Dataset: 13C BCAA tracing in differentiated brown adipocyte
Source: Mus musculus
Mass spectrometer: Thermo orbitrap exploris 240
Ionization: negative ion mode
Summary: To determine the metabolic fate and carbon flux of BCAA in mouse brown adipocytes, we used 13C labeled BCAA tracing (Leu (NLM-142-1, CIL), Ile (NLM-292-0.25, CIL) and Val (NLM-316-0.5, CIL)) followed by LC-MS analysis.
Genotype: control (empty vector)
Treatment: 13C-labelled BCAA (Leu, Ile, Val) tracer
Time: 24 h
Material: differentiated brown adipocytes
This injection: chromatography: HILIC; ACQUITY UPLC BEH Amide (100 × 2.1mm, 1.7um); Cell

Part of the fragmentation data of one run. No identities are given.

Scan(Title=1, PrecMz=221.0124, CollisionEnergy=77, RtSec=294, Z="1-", moz=[59.0139, 61.9884, 64.9526, 76.9701, 84.9562, 104.9523, 148.9911, 178.9677, 178.9850, 221.0121], rel_int=[100, 38, 19, 17, 10, 11, 45, 19, 18, 47])

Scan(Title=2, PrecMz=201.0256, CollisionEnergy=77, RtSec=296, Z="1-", moz=[59.0139, 61.9883, 157.0356, 159.0151, 201.0256], rel_int=[100, 2, 6, 2, 11])

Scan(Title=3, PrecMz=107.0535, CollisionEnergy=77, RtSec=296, moz=[58.0291, 69.1424, 76.0396, 107.0536], rel_int=[4, 1, 100, 37])

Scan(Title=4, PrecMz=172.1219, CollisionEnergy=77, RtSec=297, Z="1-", moz=[61.9884, 73.0154, 88.0404, 126.0942, 134.0474, 134.8655, 154.0893, 154.9474, 155.0929, 172.1220], rel_int=[5, 45, 2, 3, 2, 1, 99, 5, 1, 100])

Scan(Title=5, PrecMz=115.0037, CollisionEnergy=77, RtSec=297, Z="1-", moz=[41.0033, 43.0189, 44.9982, 53.0034, 59.0139, 71.0139, 72.0173, 87.0088, 115.0038], rel_int=[11, 7, 9, 1, 1, 100, 2, 4, 41])

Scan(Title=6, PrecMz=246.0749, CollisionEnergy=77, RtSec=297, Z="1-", moz=[59.0140, 72.0092, 147.0453, 164.0717], rel_int=[2, 12, 36, 100])

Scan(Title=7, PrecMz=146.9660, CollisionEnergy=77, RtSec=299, moz=[45.9935, 61.9884, 146.9659], rel_int=[3, 100, 1])

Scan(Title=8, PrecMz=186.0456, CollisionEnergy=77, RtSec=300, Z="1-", moz=[42.9997, 44.9982, 59.0139, 61.9884, 68.8987, 68.9131, 71.0138, 115.0209, 130.0511, 137.9404, 159.0149], rel_int=[55, 2, 3, 2, 2, 1, 7, 100, 2, 2, 4])

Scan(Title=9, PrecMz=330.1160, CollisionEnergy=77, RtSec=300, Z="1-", moz=[59.0139, 61.9884, 70.0333, 73.0155, 154.0895, 172.1221, 276.9328, 330.1124], rel_int=[1, 100, 1, 2, 4, 12, 1, 4])

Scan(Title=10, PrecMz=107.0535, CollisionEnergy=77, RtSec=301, moz=[57.5455, 58.0290, 61.2654, 65.6990, 76.0396, 107.0536], rel_int=[2, 2, 2, 1, 100, 39])

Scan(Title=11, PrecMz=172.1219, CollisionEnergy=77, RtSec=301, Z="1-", moz=[61.9884, 73.0154, 76.9700, 88.0403, 125.1101, 126.0942, 134.0473, 134.8656, 136.8628, 153.1052, 154.0892, 154.9474, 155.0927, 172.1219], rel_int=[8, 39, 2, 2, 1, 2, 3, 1, 1, 1, 90, 8, 1, 100])

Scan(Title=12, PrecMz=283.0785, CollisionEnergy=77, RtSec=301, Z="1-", moz=[59.0139, 61.9884, 201.0257], rel_int=[6, 100, 6])

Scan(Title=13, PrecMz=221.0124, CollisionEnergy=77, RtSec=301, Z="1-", moz=[59.0139, 61.9884, 76.9702, 77.0503, 90.9471, 94.9809, 104.9610, 118.1304, 123.9020, 148.9916, 150.1768, 178.9851, 221.0127], rel_int=[100, 45, 39, 8, 9, 10, 9, 9, 19, 34, 11, 16, 26])

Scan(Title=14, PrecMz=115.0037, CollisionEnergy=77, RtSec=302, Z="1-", moz=[41.0033, 43.0189, 44.9982, 53.0033, 71.0139, 72.0172, 87.0088, 115.0038], rel_int=[11, 7, 9, 1, 100, 1, 3, 42])

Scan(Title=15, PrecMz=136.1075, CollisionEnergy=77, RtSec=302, moz=[66.0098, 108.0457, 136.1076], rel_int=[1, 1, 100])

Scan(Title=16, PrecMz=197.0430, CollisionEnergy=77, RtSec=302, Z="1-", moz=[45.9935, 46.9526, 61.9884, 76.9702, 126.0562, 134.0478, 151.0769, 154.9479, 178.9838], rel_int=[4, 1, 100, 4, 2, 2, 2, 2, 6])

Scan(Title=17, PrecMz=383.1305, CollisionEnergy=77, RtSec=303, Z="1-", moz=[61.9884, 136.1077, 164.0718], rel_int=[100, 2, 3])

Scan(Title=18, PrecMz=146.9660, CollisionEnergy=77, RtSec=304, moz=[45.9935, 61.9884, 146.9660], rel_int=[3, 100, 1])

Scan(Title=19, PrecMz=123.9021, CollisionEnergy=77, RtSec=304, moz=[41.9986, 61.9884, 94.0301, 123.9023], rel_int=[1, 3, 2, 100])

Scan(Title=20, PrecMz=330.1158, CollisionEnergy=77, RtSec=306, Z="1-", moz=[61.9884], rel_int=[100])

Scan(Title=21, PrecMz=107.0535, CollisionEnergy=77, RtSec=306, moz=[57.0331, 58.0291, 76.0396, 107.0536], rel_int=[2, 4, 100, 41])

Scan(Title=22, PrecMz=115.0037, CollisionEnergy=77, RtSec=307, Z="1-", moz=[41.0033, 43.0190, 44.9982, 59.0139, 71.0139, 71.0503, 72.0173, 87.0088, 115.0038], rel_int=[12, 10, 10, 2, 100, 1, 2, 4, 47])

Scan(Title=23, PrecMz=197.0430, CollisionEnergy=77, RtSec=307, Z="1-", moz=[45.9935, 60.8949, 61.9884, 73.0396, 76.9701, 81.9470, 124.1238, 126.0560, 154.9478, 178.9838], rel_int=[3, 2, 100, 2, 4, 2, 2, 4, 3, 9])

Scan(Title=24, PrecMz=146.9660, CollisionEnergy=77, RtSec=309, moz=[45.9935, 57.9757, 61.9884, 103.9568, 146.9662], rel_int=[4, 1, 100, 2, 1])

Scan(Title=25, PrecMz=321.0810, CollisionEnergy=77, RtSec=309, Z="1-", moz=[60.9751, 61.9884, 71.0139, 76.9701, 94.9807, 138.0173, 164.0719, 172.0788, 188.0384, 189.0397, 226.0893, 227.0917, 232.0456, 240.0854, 260.0598, 286.0560, 304.0669, 305.0677], rel_int=[1, 2, 25, 21, 6, 5, 3, 13, 5, 5, 85, 1, 17, 6, 23, 5, 100, 1])

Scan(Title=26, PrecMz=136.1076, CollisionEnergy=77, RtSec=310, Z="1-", moz=[66.0098, 108.0456, 109.9421, 136.1076], rel_int=[1, 2, 1, 100])

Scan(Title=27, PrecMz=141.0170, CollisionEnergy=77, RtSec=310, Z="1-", moz=[59.0139], rel_int=[100])

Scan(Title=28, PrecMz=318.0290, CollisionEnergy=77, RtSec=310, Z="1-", moz=[61.9884, 88.0404, 99.9258, 115.9208, 116.9286, 117.9288, 125.9291, 153.9601, 157.9186, 168.9473, 170.9393, 187.9656, 196.9425, 198.9580, 212.0020, 218.1035, 226.0891, 238.0182, 251.9967, 254.0130, 282.0077, 318.0289], rel_int=[3, 3, 82, 40, 100, 2, 2, 2, 3, 2, 3, 2, 2, 5, 5, 2, 5, 4, 15, 2, 7, 39])

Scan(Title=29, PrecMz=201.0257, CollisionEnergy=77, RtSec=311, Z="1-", moz=[59.0139, 157.0356, 159.0150, 201.0256], rel_int=[100, 7, 2, 13])

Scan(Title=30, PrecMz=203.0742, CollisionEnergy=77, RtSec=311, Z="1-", moz=[59.0139, 103.0597, 107.0473, 116.0507], rel_int=[100, 14, 12, 25])

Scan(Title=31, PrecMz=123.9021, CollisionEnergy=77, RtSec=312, moz=[41.9986, 59.0446, 74.0855, 94.0300, 117.0498, 123.9022], rel_int=[2, 1, 1, 2, 1, 100])

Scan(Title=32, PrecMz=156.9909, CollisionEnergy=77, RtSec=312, moz=[59.0139, 83.9367, 112.9226], rel_int=[100, 2, 32])

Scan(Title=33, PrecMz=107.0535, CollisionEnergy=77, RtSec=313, moz=[55.9237, 58.0292, 67.9235, 76.0397, 107.0537], rel_int=[2, 2, 2, 100, 42])

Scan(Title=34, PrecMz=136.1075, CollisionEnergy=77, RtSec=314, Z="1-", moz=[135.8949, 136.1076], rel_int=[1, 100])

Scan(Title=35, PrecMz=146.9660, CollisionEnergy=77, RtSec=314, moz=[45.9935, 61.9884, 146.9660], rel_int=[4, 100, 1])

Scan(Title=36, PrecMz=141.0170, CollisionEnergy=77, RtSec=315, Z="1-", moz=[59.0139], rel_int=[100])

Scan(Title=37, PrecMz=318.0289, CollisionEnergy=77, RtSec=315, moz=[61.9884, 71.0503, 88.0406, 98.0252, 99.9259, 115.9208, 116.9286, 125.9291, 144.0301, 157.9190, 168.9474, 170.9394, 198.9577, 212.0029, 218.1049, 226.0188, 226.0893, 238.0185, 251.9974, 254.0133, 282.0078, 318.0289], rel_int=[36, 3, 5, 4, 92, 43, 100, 4, 3, 4, 4, 6, 4, 5, 4, 3, 4, 3, 16, 3, 4, 41])

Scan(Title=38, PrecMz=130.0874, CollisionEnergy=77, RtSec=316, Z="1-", moz=[86.0248, 130.0875], rel_int=[2, 100])

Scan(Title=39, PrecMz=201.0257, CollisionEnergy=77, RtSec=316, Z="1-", moz=[59.0139, 61.9884, 157.0358, 159.0150, 201.0256], rel_int=[100, 1, 6, 2, 10])

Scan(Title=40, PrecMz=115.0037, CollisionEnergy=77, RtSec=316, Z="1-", moz=[41.0033, 43.0190, 44.9982, 59.0139, 68.9959, 71.0139, 71.0503, 72.0172, 87.0087, 115.0038], rel_int=[15, 10, 10, 1, 2, 100, 3, 1, 3, 41])

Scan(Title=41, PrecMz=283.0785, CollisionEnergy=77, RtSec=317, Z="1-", moz=[59.0139, 61.9884, 157.0357, 201.0255], rel_int=[14, 100, 2, 13])

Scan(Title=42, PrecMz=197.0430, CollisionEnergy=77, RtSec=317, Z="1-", moz=[45.9935, 55.0331, 61.9884, 73.8889, 76.9702, 93.0562, 126.0564, 129.8607, 134.0476, 137.9031, 154.9475, 178.9838], rel_int=[3, 1, 100, 1, 4, 1, 3, 1, 3, 1, 1, 8])

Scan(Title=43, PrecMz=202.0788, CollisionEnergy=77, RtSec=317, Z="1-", moz=[52.0608, 59.0139, 60.0175, 61.0182, 61.9884, 104.0237, 116.0508, 117.9292, 159.0336, 174.9927, 175.9511], rel_int=[2, 100, 2, 2, 14, 2, 4, 2, 5, 5, 2])

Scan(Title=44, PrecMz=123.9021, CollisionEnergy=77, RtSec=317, moz=[41.9985, 43.0114, 52.0626, 61.9884, 63.9569, 75.9814, 79.9574, 80.9649, 94.0300, 123.9022], rel_int=[2, 1, 1, 2, 1, 1, 2, 1, 3, 100])

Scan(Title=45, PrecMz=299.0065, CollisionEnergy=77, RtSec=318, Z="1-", moz=[59.0139, 61.9406, 61.9884, 67.0750, 85.8646, 104.0401, 165.8948, 174.9925, 180.8297, 188.1827, 217.0031], rel_int=[93, 2, 8, 2, 2, 3, 2, 39, 3, 3, 100])

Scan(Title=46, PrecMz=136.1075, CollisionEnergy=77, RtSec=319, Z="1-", moz=[63.9625, 66.0098, 108.0455, 109.9421, 136.1075], rel_int=[1, 1, 1, 1, 100])

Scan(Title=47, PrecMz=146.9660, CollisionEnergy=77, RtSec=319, moz=[45.9935, 61.9884, 146.9661], rel_int=[3, 100, 1])

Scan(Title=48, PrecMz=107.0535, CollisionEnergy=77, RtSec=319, moz=[58.0291, 76.0396, 78.0956, 91.0661, 100.9828, 107.0536], rel_int=[4, 100, 3, 2, 3, 42])

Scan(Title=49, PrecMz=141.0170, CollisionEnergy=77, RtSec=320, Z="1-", moz=[59.0139, 97.0659, 141.0170], rel_int=[100, 2, 1])

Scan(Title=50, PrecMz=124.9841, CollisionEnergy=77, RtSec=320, moz=[41.9985, 45.9935, 61.9884, 86.0392], rel_int=[1, 5, 100, 1])

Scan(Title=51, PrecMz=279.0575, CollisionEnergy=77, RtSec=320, moz=[59.0140, 61.9884, 70.9772, 124.9843, 127.9837, 136.1074, 261.2378], rel_int=[4, 100, 3, 14, 2, 6, 2])

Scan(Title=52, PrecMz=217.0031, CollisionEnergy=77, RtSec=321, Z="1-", moz=[59.0139, 90.9713, 132.9820, 174.9925, 217.0031], rel_int=[100, 2, 2, 27, 20])

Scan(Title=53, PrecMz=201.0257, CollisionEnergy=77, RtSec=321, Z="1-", moz=[59.0139, 157.0358, 159.0150, 201.0255], rel_int=[100, 6, 2, 12])

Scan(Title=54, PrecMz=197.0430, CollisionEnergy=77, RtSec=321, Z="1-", moz=[45.9935, 61.9884, 76.9701, 108.0458, 108.9919, 126.0565, 151.0769, 154.9476, 178.8930, 178.9841], rel_int=[3, 100, 4, 1, 1, 3, 2, 2, 2, 9])

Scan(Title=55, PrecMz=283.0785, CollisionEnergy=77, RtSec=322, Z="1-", moz=[59.0139, 61.9884, 100.9589, 114.9643, 197.8620, 201.0256], rel_int=[60, 100, 3, 3, 3, 58])

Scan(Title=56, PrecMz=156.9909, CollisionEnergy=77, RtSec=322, moz=[59.0139, 61.9884, 112.9227], rel_int=[100, 4, 21])

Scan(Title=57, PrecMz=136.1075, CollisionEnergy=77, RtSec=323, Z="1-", moz=[66.0098, 99.9259, 108.0455, 109.9422, 136.1076], rel_int=[3, 1, 2, 1, 100])

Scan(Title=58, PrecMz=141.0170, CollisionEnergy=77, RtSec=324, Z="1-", moz=[59.0139, 97.0659, 141.0168], rel_int=[100, 2, 1])

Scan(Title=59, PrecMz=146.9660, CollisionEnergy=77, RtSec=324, moz=[45.9935, 46.9961, 61.9884, 146.9661], rel_int=[3, 5, 100, 1])

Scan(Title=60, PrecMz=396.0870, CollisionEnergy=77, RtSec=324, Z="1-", moz=[61.9884, 157.0771], rel_int=[100, 2])

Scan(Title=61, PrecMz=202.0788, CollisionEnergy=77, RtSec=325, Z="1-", moz=[59.0139, 60.0174, 61.0183, 61.9884, 79.9950, 159.0331, 160.9771, 161.0125, 174.9929], rel_int=[100, 3, 3, 8, 2, 4, 2, 4, 3])

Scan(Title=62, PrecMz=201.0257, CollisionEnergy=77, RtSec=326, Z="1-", moz=[59.0139, 157.0357, 159.0150, 201.0255], rel_int=[100, 6, 2, 12])

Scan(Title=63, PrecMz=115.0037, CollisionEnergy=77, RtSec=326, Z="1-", moz=[41.0033, 43.0189, 44.9982, 53.0033, 59.0139, 68.9959, 71.0139, 71.0502, 72.0173, 74.0249, 87.0089, 97.9315, 108.9061, 115.0038], rel_int=[13, 8, 10, 1, 3, 2, 100, 2, 2, 2, 4, 2, 1, 38])
